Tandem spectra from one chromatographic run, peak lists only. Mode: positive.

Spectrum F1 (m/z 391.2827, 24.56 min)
113.104 30
148.988 100
167.025 21
177.215 1
251.189 1
261.037 28
275.238 1
279.128 92
279.986 2
328.289 1
331.328 1
333.365 3
346.188 3
355.381 1
373.339 12
374.324 2

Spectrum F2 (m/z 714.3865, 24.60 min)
181.026 6
184.073 43
219.174 2
227.046 1
245.093 3
283.108 6
313.119 15
339.172 2
353.184 1
369.182 62
383.197 1
501.139 2
557.205 36
613.267 100
669.329 78

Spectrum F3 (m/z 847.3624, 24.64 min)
93.954 3
116.968 50
122.887 3
152.138 3
184.072 100
185.076 8
186.071 3
195.035 77
209.051 32
266.793 3
296.252 3
297.958 4
369.182 6
392.299 3
464.452 3
593.542 3
667.164 3
717.256 30
833.751 4

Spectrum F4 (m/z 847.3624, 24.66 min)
184.058 7
194.940 37
209.049 16
369.173 21
383.143 3
447.202 4
641.295 8
653.342 100
661.683 3
662.664 14
706.551 5
715.280 3
717.322 12
728.523 4
729.557 12
787.537 7
788.667 4
797.733 5
814.595 4
815.490 20
828.763 3
829.691 26

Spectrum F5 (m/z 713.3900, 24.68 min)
369.285 2
370.189 11
371.314 3
448.318 1
449.235 2
523.428 2
528.550 2
572.678 3
589.580 1
615.577 7
626.407 1
653.316 2
654.390 16
655.391 100
657.431 2
668.424 1
695.536 6
696.634 1

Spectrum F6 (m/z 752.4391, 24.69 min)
100.112 24
103.103 3
181.026 7
184.072 34
258.094 3
265.214 3
357.909 3
361.274 4
369.181 100
432.364 3
447.168 24
583.724 3
621.298 5
673.368 3
728.234 3

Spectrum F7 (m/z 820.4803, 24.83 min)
184.042 12
313.293 6
535.551 7
617.694 6
633.437 8
634.567 10
635.684 100
636.594 7
679.580 24
697.461 5
721.577 5
722.607 7
732.536 6
733.577 15
760.574 8
761.620 18
773.551 40
784.612 13
788.596 13
789.592 52
802.041 33
802.707 95

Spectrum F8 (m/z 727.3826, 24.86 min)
184.037 16
364.343 6
370.172 9
390.351 10
392.278 7
543.469 19
545.527 9
587.404 17
608.634 11
630.631 47
641.516 7
647.545 7
652.412 7
654.421 25
655.369 59
665.604 8
669.541 100
670.367 87
683.779 7
685.421 9
696.574 13
710.403 44

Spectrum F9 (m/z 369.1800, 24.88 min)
91.992 1
95.085 1
106.086 2
109.101 1
136.822 1
147.116 8
149.044 4
181.025 52
188.894 1
189.163 1
195.035 1
237.109 1
241.999 1
275.034 1
281.050 2
299.061 2
309.208 1
309.279 2
310.284 1
327.077 16
351.273 1
369.181 100

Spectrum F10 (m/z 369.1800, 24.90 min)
106.077 10
123.149 11
147.095 8
181.103 36
235.050 6
237.116 10
239.092 6
267.241 11
281.120 41
287.102 6
295.339 19
307.323 8
309.314 62
310.275 7
311.198 6
313.122 10
323.239 15
324.354 10
327.109 36
350.672 19
351.289 100
352.322 33

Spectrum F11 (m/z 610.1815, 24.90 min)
100.111 1
147.065 1
149.044 17
167.055 4
184.072 4
221.083 28
225.042 2
239.094 13
266.998 4
281.050 15
285.009 30
299.061 20
326.966 1
344.975 5
355.068 100
400.983 10
415.035 9
418.994 9
425.325 4
489.051 1

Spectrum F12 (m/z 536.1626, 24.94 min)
104.107 4
147.065 3
149.044 59
167.054 13
184.073 2
219.172 2
221.083 13
223.062 9
225.042 3
239.094 6
281.050 75
299.061 100
318.144 13
326.964 6
341.017 10
344.975 22
355.070 2
359.027 16
415.035 45
417.855 3
476.870 3
503.106 2

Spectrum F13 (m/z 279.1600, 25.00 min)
109.136 2
139.003 2
148.974 21
151.154 3
165.148 2
166.985 7
177.091 2
181.121 4
203.137 2
204.994 100
207.198 2
219.253 5
221.156 5
222.067 3
223.188 3
233.103 2
235.262 3
237.143 4
243.283 9
251.187 3
261.156 34
262.029 4

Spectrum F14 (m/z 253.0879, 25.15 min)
109.049 2
111.127 3
123.132 4
133.114 2
137.102 2
151.151 4
153.049 2
165.138 4
168.971 6
171.096 3
177.074 8
181.067 2
191.187 2
193.048 17
194.986 42
197.134 10
207.124 14
209.141 3
211.043 52
217.187 12
235.132 100
236.183 7

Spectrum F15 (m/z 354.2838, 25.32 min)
103.070 100
175.067 71
267.037 4
294.289 1
296.365 1
309.238 4
318.273 1
337.290 37

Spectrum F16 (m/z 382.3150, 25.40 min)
100.112 5
103.075 100
137.130 4
182.870 4
284.296 5
321.652 4

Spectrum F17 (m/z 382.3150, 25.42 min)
103.014 100
123.966 3
175.041 63
195.037 2
238.253 2
259.066 2
269.230 1
284.350 2
292.322 1
306.218 2
308.350 2
309.181 2
319.274 6
322.205 13
324.351 3
326.268 3
337.233 38
347.415 2
352.203 1
364.276 39
365.242 11
373.207 2

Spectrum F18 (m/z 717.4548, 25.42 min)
115.854 3
117.878 4
142.817 4
153.834 4
184.072 100
185.076 12
191.142 13
389.055 4
545.806 4
671.540 4

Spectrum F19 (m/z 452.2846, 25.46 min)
111.119 3
184.046 3
191.074 2
258.311 4
279.128 2
295.078 2
321.355 2
326.348 2
364.295 2
371.230 3
378.333 2
389.327 18
390.384 2
392.299 6
395.388 2
407.226 100
408.332 3
409.125 2
416.153 5
417.457 3
434.281 42
435.369 19

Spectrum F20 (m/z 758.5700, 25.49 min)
183.999 100
221.075 2
281.101 39
282.129 3
295.170 2
341.085 12
355.152 8
364.341 2
415.104 3
429.081 29
430.141 3
503.141 47
504.119 7
551.611 2
573.594 5
617.604 5
628.562 3
660.658 3
698.614 4
699.624 20
740.593 12
741.574 4

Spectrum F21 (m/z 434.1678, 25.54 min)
237.084 34
311.145 1
385.137 100
417.009 29
417.816 1

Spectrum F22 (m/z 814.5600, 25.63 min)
183.966 3
627.573 3
628.701 7
629.569 100
630.428 2
673.510 10
716.604 1
756.682 2
778.507 2
796.567 11

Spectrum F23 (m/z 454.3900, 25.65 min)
95.044 8
107.124 2
134.990 100
153.013 2
313.275 1
341.292 1
351.341 1
373.231 1
391.206 68
394.236 2
395.179 1
396.219 2
397.411 1
409.250 22
409.956 2
418.433 1
419.501 1
436.312 11
437.368 10

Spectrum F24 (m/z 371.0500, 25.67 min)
116.968 14
118.983 2
159.014 3
161.030 1
192.897 3
195.035 100
252.954 2
268.949 9
295.001 2
310.996 10
329.007 12
353.042 5
371.053 6

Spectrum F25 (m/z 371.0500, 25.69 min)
110.987 2
128.939 9
146.959 8
194.943 21
237.056 2
241.082 12
253.071 2
259.156 29
268.988 3
283.054 2
286.840 4
294.918 13
307.170 2
311.163 7
313.152 2
325.307 4
326.206 2
328.941 100
329.659 4
353.009 31
354.149 4
355.032 47

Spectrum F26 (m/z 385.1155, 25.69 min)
103.075 3
149.044 12
163.060 100
167.055 3
181.070 30
237.078 5
281.050 17
297.045 4
299.061 24
324.325 25
385.117 2

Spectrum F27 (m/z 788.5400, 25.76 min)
95.085 3
109.101 2
121.101 1
123.116 1
124.999 3
137.059 4
184.072 100
185.076 3
231.173 2
249.184 4
263.235 1
277.179 22
320.219 1
341.302 1
350.266 1
603.532 11
615.460 5
647.487 2
701.208 2

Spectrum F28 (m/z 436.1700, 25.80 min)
100.054 3
237.068 12
238.061 6
239.073 21
323.094 1
325.052 1
343.352 2
344.357 1
373.400 2
385.165 1
386.295 6
387.120 100
387.769 5
389.716 1
391.250 59
392.095 2
417.457 7
419.206 30

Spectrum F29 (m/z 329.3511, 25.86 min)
98.984 100
116.968 5
137.057 3
174.991 12
176.988 5
181.081 2
183.062 4
187.110 2
195.035 30
197.077 3
252.997 2
255.119 7
268.262 16
268.950 5
278.298 1
327.029 1

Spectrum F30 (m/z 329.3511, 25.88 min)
99.053 3
174.977 9
176.950 6
179.081 2
195.076 4
196.940 3
209.150 3
227.174 2
237.222 2
244.001 2
250.947 52
251.977 2
252.976 100
254.079 7
255.179 8
269.186 5
270.070 2
276.330 2
284.260 10
287.161 3
311.114 23
312.176 6

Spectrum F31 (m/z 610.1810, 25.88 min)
149.044 17
167.055 3
184.073 4
221.083 27
225.042 2
239.094 14
266.998 4
268.977 1
281.050 15
285.009 32
299.061 21
311.294 3
326.966 1
344.975 5
355.069 100
359.029 1
373.082 1
400.983 11
415.035 9
418.994 8
425.323 3
489.052 2

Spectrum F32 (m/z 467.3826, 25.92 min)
109.110 4
123.146 4
151.025 8
211.144 4
239.297 4
312.324 4
313.389 13
337.277 3
379.410 4
382.363 4
385.375 4
393.469 4
404.021 4
407.256 11
409.241 9
411.279 4
421.436 4
422.359 21
431.374 6
449.367 100
450.455 13
458.824 5

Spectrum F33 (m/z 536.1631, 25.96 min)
100.112 1
147.065 3
149.044 54
167.055 12
184.072 1
221.083 11
223.063 9
225.042 4
239.094 5
281.050 73
283.028 1
297.082 1
299.061 100
326.964 5
341.017 8
344.975 24
355.068 3
359.027 16
395.357 1
415.035 46
476.871 2
503.106 2

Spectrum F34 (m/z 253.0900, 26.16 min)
123.086 4
129.142 3
135.082 6
141.088 7
147.093 3
151.034 6
153.127 3
163.137 3
168.902 4
175.004 4
179.200 5
183.188 7
193.075 18
195.084 64
197.051 7
199.113 4
207.162 16
210.935 100
217.194 18
225.133 9
235.109 87
236.123 4

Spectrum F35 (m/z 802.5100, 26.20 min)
184.035 17
364.281 3
546.442 4
560.160 3
617.547 100
661.662 13
703.993 5
704.641 8
715.614 7
739.902 3
742.605 3
743.606 8
744.736 4
748.544 3
749.538 3
757.564 4
759.652 4
766.565 9
767.689 4
770.531 9
784.530 61
785.639 8

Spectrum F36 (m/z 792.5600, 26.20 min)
95.085 4
109.101 5
124.937 6
124.999 5
172.206 2
184.072 100
185.076 8
186.077 3
191.143 4
320.244 3
346.698 3
386.281 3
439.747 2
465.232 13
467.465 3
509.202 11
558.213 2
607.549 4
651.451 5
659.546 2
710.160 3

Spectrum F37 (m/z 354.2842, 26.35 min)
103.055 100
175.056 78
266.982 4
294.199 1
296.190 1
309.248 3
319.273 1
334.918 1
336.329 10
337.197 40

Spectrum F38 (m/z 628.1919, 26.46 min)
203.186 4
206.942 5
222.979 22
241.057 4
269.217 5
297.136 3
341.309 100
342.301 26
355.019 19
371.032 71
389.080 4
395.267 4
445.159 27
486.435 4
547.375 5
565.479 6
582.939 4
592.494 4
593.250 19
609.872 10
610.499 15
611.388 13

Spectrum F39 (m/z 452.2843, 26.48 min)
123.078 3
179.070 2
233.190 2
238.152 3
239.157 3
278.205 2
279.191 3
295.214 3
367.109 5
376.333 2
389.341 12
392.384 4
393.393 2
394.292 4
396.225 3
407.231 100
408.215 2
416.347 2
417.383 3
433.474 8
434.326 36
435.351 25

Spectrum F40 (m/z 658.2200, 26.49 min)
207.008 8
209.049 4
223.034 26
224.009 9
225.027 15
297.075 4
299.147 3
355.092 23
356.096 14
357.060 38
371.109 56
372.126 40
373.127 100
389.059 3
391.212 3
431.178 5
445.147 15
446.148 13
447.131 51
579.266 4
594.122 4
595.155 36

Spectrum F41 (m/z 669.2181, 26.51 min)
283.169 10
341.420 12
369.184 10
396.453 10
400.218 12
484.443 40
523.375 10
545.624 16
557.280 25
571.566 48
588.606 19
593.193 10
605.873 10
606.638 15
608.649 11
609.678 22
610.548 11
613.441 100
624.563 10
625.616 10
650.690 40
651.464 46

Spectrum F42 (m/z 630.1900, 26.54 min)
222.947 33
224.039 14
224.953 19
341.323 11
342.306 8
345.249 12
355.115 9
356.154 12
357.088 24
371.087 49
372.134 34
373.102 100
392.390 7
445.153 15
446.179 11
447.163 60
549.270 8
572.491 7
595.231 58
611.457 18
612.455 24
613.342 42

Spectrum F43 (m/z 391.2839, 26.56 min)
71.103 14
85.116 8
113.057 48
141.107 6
148.940 100
166.942 19
232.993 14
247.086 2
251.129 6
261.003 37
265.087 1
275.235 1
277.325 1
279.060 98
279.996 2
289.027 5
307.149 2
328.312 2
346.248 1
355.233 1
372.372 1
373.245 10

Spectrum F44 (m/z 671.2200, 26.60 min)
307.198 30
309.305 17
341.369 15
529.498 14
548.485 14
572.460 41
573.490 100
577.462 15
583.365 14
584.393 27
590.455 22
595.364 31
597.392 14
611.307 44
612.169 15
613.283 21
615.389 33
625.505 14
626.845 14
652.607 61
653.450 90
654.468 39

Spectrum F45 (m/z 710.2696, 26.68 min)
422.433 11
521.344 12
525.466 41
537.273 14
557.554 11
569.462 29
572.516 14
580.207 15
599.291 20
612.538 17
623.469 18
629.529 16
647.448 41
649.491 11
650.334 28
665.481 61
667.485 20
678.511 22
682.445 14
691.720 25
692.495 100
693.542 30

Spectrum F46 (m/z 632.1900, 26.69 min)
223.084 17
225.015 31
315.251 12
341.227 14
373.054 36
374.169 13
375.095 26
392.274 42
447.318 36
448.243 13
491.541 37
533.378 29
534.269 19
571.784 14
572.491 14
573.515 15
574.393 17
587.483 18
596.941 44
613.564 35
614.461 100
615.513 24

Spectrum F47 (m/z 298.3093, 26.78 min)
123.125 2
152.093 5
171.206 4
179.186 3
196.251 3
202.185 4
214.191 2
220.203 2
224.279 3
235.140 5
237.128 2
238.153 8
239.209 24
240.133 5
242.008 4
253.158 53
255.839 4
262.257 8
263.275 12
280.243 100
281.203 57
282.053 11

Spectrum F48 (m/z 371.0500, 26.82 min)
116.968 15
118.983 2
159.014 3
161.030 2
192.897 2
195.035 100
252.954 2
266.998 1
268.949 8
285.009 9
295.001 2
310.996 10
329.006 11
353.042 4
355.069 9
371.056 7

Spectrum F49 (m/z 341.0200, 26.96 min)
81.091 13
97.103 33
109.047 26
111.114 15
123.103 18
125.089 8
137.051 16
165.111 8
239.189 8
249.247 15
265.275 7
267.282 73
280.103 7
281.220 31
285.234 100
296.206 9
299.245 35
305.235 11
322.185 18
323.243 51
325.049 20
325.987 11

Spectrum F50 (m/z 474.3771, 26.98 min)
169.171 4
173.098 22
238.198 4
293.310 3
311.201 3
325.360 7
337.296 3
339.332 4
341.344 31
369.273 3
377.221 4
393.355 5
401.335 3
411.229 16
414.363 6
415.810 3
416.503 3
418.361 21
429.175 16
439.464 100
456.451 25
457.348 18

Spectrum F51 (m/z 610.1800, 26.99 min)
149.044 12
167.054 2
184.072 3
221.083 21
225.042 2
239.094 12
266.998 1
281.050 12
285.008 18
299.060 16
344.975 2
355.068 100
371.101 2
373.079 2
400.983 7
415.035 10
418.994 5
425.324 4
489.054 3

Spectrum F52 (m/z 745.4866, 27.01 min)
169.899 6
184.072 100
185.077 12
195.001 6
219.173 15
238.297 6
239.152 6
328.384 7
381.247 7
461.203 10
533.708 7

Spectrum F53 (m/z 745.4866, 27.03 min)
184.123 12
203.175 6
219.114 100
557.512 4
560.318 8
562.596 6
603.620 5
604.645 10
605.495 5
621.660 7
647.509 14
657.398 4
671.501 8
672.541 13
685.393 9
686.486 20
687.563 4
710.758 5
713.588 5
726.925 5
727.695 45
728.485 54

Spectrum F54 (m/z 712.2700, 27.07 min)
349.251 11
399.338 11
414.417 12
425.408 15
467.456 13
527.595 27
571.517 100
588.589 17
594.457 11
614.621 49
617.277 12
625.338 15
649.364 35
652.710 12
653.638 15
654.664 14
667.565 13
676.407 10
677.971 15
693.853 60
694.612 51
695.554 22

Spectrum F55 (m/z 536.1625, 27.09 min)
100.112 1
147.065 3
149.044 56
167.055 13
184.073 1
221.083 10
223.062 10
225.042 4
239.094 6
281.050 74
283.028 1
297.082 1
299.061 100
326.965 5
341.017 10
344.975 23
355.067 2
359.027 16
415.035 46
503.105 2

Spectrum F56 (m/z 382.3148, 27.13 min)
103.045 100
152.094 2
175.045 65
220.182 2
221.959 3
231.122 2
235.227 2
240.288 4
241.256 3
319.276 3
322.283 7
323.257 30
324.176 2
337.179 31
338.163 3
340.416 3
341.227 6
346.353 3
347.334 9
350.225 2
364.344 55
365.371 9

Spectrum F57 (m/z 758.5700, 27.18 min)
184.005 100
221.118 2
280.950 48
281.997 4
341.084 6
355.094 5
356.115 2
415.155 5
429.049 24
496.414 2
503.093 41
504.173 8
559.663 2
573.425 5
575.557 3
617.588 5
660.504 3
695.468 2
698.400 6
699.519 19
740.514 18
741.426 5

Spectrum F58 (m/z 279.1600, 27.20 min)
121.054 1
123.129 2
139.124 1
141.133 2
148.927 18
151.007 1
163.141 2
165.130 2
167.099 7
191.128 2
204.971 100
208.992 1
216.174 1
219.075 2
221.143 2
223.099 3
233.198 2
237.075 3
243.211 7
251.151 2
261.150 32
262.157 2

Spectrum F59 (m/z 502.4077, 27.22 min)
121.040 6
195.103 8
209.153 6
221.121 8
227.125 6
280.969 25
329.238 7
361.287 17
385.292 6
415.221 14
421.276 28
428.370 8
439.237 57
444.390 9
457.373 56
458.329 6
461.381 7
466.198 13
467.368 17
483.800 17
484.454 41
485.387 100

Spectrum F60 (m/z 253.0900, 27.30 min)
115.139 3
125.085 3
137.164 3
141.087 3
151.085 5
155.159 2
157.206 3
169.055 9
174.940 7
177.096 8
179.197 5
191.244 4
193.035 22
195.046 70
195.880 2
197.206 8
207.247 18
211.041 94
212.039 4
217.229 24
235.181 100
236.004 6

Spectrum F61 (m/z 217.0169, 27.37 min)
97.113 5
115.088 11
123.102 8
129.072 6
133.031 17
135.043 19
141.006 5
155.063 40
157.144 82
158.063 15
159.039 7
161.063 11
173.049 77
174.115 7
175.155 18
176.090 65
181.215 8
183.217 9
185.017 4
189.167 7
199.126 100
200.120 10

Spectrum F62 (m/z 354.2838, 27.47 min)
103.054 100
118.968 1
163.032 1
175.047 74
192.155 1
194.107 1
266.984 2
291.156 2
294.150 1
296.251 1
309.257 4
318.294 1
319.271 1
335.277 1
336.392 12
337.193 38

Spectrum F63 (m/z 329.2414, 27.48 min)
92.890 1
98.984 91
109.101 1
116.968 10
123.042 3
137.057 2
174.991 5
176.988 2
181.082 2
183.062 4
184.855 2
187.111 1
195.035 21
197.078 3
244.997 1
255.119 6
268.262 17
268.947 3
311.237 1
329.242 100

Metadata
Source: Mus musculus
Acquired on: LTQ Orbitrap Velos
Preparation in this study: MPLEx chloroform/methanol extraction of homogenized lung; lipid (organic) phase analyzed by LC-MS/MS on LTQ Orbitrap Velos, positive mode.
Time: 4 days
Method: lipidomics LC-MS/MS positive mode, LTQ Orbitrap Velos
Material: lung
Dataset: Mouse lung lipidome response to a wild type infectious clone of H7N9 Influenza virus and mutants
